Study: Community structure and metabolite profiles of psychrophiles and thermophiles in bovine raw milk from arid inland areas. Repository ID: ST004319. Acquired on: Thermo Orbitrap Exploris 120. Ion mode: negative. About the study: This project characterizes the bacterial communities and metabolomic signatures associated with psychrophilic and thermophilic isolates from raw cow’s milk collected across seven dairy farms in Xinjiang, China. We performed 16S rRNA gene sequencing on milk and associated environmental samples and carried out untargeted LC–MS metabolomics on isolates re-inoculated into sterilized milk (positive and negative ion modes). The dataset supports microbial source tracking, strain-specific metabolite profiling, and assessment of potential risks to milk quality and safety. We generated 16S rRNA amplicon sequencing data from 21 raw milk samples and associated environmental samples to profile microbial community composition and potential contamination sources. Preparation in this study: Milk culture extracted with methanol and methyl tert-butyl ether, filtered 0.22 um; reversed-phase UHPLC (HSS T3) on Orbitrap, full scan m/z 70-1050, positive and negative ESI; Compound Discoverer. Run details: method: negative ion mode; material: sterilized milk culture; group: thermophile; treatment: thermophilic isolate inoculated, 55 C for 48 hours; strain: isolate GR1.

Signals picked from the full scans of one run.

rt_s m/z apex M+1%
272 447.3338 1.2e4 -
273 309.1716 2.3e4 -
273 353.2340 4.6e4 28
273 102.9338 2.1e4 -
273 349.2027 1.5e4 -
273 285.1351 3.1e4 -
274 351.0186 8.0e4 20
274 116.9229 1.4e4 -
274 241.1451 2.4e4 -
274 182.9891 2.4e4 -
274 372.9021 1.5e4 -
274 209.0674 8.9e4 -
274 619.2626 7.8e4 29
274 427.1438 4.3e4 -
274 363.1950 2.4e4 -
274 347.0567 1.8e4 -
274 313.2030 1.5e4 -
274 283.1921 1.3e5 19
274 171.1031 4.1e4 -
274 390.2140 2.9e4 31
274 230.9094 1.4e4 -
274 312.1249 1.3e4 -
275 451.1774 1.5e4 -
275 379.0776 1.2e4 -
275 179.0353 4.6e4 -
276 151.0405 3.7e4 -
276 343.2493 2.7e4 -
276 429.1596 3.0e4 -
276 269.0861 1.9e4 -
276 145.0146 1.2e4 -
276 325.1693 1.2e4 -
277 392.2298 2.3e4 -
277 365.2107 2.5e4 -
277 244.9088 1.5e4 -
277 348.2397 2.6e4 -
277 102.9338 1.6e4 -
277 246.9059 1.3e4 -
278 223.0289 5.1e4 -
278 398.9865 2.2e4 -
278 241.0398 1.6e4 -
278 409.0969 1.4e4 -
278 224.0283 1.3e4 -
278 309.1716 8.3e4 19
278 274.8908 1.3e4 -
278 546.0664 1.3e4 -
279 355.2497 1.9e4 -
279 593.1328 1.7e4 54
279 196.9846 5.6e4 -
279 209.1188 2.1e4 -
279 102.9338 1.6e4 -
279 388.9799 1.2e4 -
279 421.1876 3.2e4 -
279 215.1657 1.6e4 -
280 261.1172 2.0e4 -
280 454.8836 1.4e4 -
280 453.1930 3.5e4 29
280 285.2078 3.4e4 28
281 587.1100 7.7e4 21
281 172.0984 1.3e4 -
281 439.2151 2.7e4 43
281 320.0430 1.6e4 -
281 441.1929 2.8e4 -
281 451.1773 1.9e4 -
281 311.0757 1.3e4 -
281 150.0022 2.5e4 -
281 196.0408 1.7e4 -
281 285.1268 1.4e4 -
282 340.7967 2.7e4 -
282 227.1294 1.8e4 -
282 164.0721 1.4e4 -
282 309.1714 1.3e5 20
282 394.9765 4.4e4 -
282 194.9180 2.9e4 -
283 314.1437 6.0e4 -
283 128.0356 4.7e4 -
283 409.0967 2.2e4 -
283 275.0316 1.8e4 -
283 324.9304 1.5e4 -
283 326.9275 1.3e4 -
283 269.1318 6.9e4 -
283 423.1346 5.5e4 19
283 411.1127 3.7e4 -
283 270.2081 2.2e4 -
283 432.9763 1.9e4 -
283 414.0695 1.5e4 -
283 373.0082 1.2e4 -
283 221.1550 2.0e5 20
283 356.1721 2.0e5 21
283 220.1465 7.3e4 -
283 361.1639 6.4e4 29
283 311.2234 5.3e4 26
283 587.3609 4.7e4 34
283 467.2292 4.0e4 28
283 441.1070 1.6e4 -
283 102.9336 1.6e4 -
283 158.9939 1.3e4 -
283 239.8720 1.3e4 -
284 391.1074 2.8e4 -
284 407.1568 2.8e4 -
284 467.1418 2.5e4 -
